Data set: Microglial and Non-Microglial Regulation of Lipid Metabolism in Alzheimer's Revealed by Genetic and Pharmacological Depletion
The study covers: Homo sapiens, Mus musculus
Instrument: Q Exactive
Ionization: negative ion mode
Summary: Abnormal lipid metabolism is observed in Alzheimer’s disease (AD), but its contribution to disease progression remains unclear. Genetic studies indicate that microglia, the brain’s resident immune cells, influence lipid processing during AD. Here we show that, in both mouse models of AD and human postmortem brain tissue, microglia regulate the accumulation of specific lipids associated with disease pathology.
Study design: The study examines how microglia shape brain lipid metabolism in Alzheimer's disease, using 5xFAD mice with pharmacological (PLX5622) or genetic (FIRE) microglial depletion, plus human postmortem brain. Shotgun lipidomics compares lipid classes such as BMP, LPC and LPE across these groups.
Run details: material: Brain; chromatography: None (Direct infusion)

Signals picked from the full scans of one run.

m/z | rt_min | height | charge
592.946 | 3.55 | 1.2e5 | -
825.928 | 3.55 | 1.1e5 | -
688.946 | 3.55 | 1.1e5 | -
544.314 | 3.55 | 1.1e5 | -
597.426 | 3.72 | 1.5e5 | 1
620.942 | 3.72 | 1.4e5 | -
575.441 | 3.75 | 1.4e6 | -
986.833 | 3.75 | 1.2e6 | 1
687.476 | 3.75 | 9.0e5 | 1
693.467 | 3.75 | 8.6e5 | -
920.922 | 3.75 | 8.1e5 | 1
986.912 | 3.75 | 6.0e5 | 1
954.923 | 3.75 | 5.6e5 | 1
854.930 | 3.75 | 5.1e5 | 1
820.929 | 3.75 | 5.1e5 | 1
654.944 | 3.75 | 4.7e5 | 1
754.938 | 3.75 | 4.6e5 | 1
554.951 | 3.75 | 4.1e5 | -
577.438 | 3.75 | 3.9e5 | 1
500.959 | 3.75 | 3.5e5 | -
659.535 | 3.75 | 3.4e5 | -
720.936 | 3.75 | 3.3e5 | -
711.434 | 3.75 | 3.2e5 | -
952.831 | 3.75 | 3.2e5 | 1
886.840 | 3.75 | 2.8e5 | -
886.919 | 3.75 | 2.6e5 | -
920.842 | 3.75 | 2.5e5 | -
680.437 | 3.75 | 2.5e5 | 1
642.942 | 3.75 | 2.5e5 | -
609.946 | 3.75 | 2.5e5 | -
934.938 | 3.75 | 2.5e5 | 1
559.950 | 3.75 | 2.5e5 | -
870.925 | 3.75 | 2.3e5 | -
742.936 | 3.75 | 2.2e5 | -
692.939 | 3.75 | 2.0e5 | -
659.943 | 3.75 | 2.0e5 | -
704.941 | 3.75 | 2.0e5 | -
581.431 | 3.75 | 2.0e5 | 1
968.939 | 3.75 | 2.0e5 | -
970.916 | 3.75 | 2.0e5 | 1
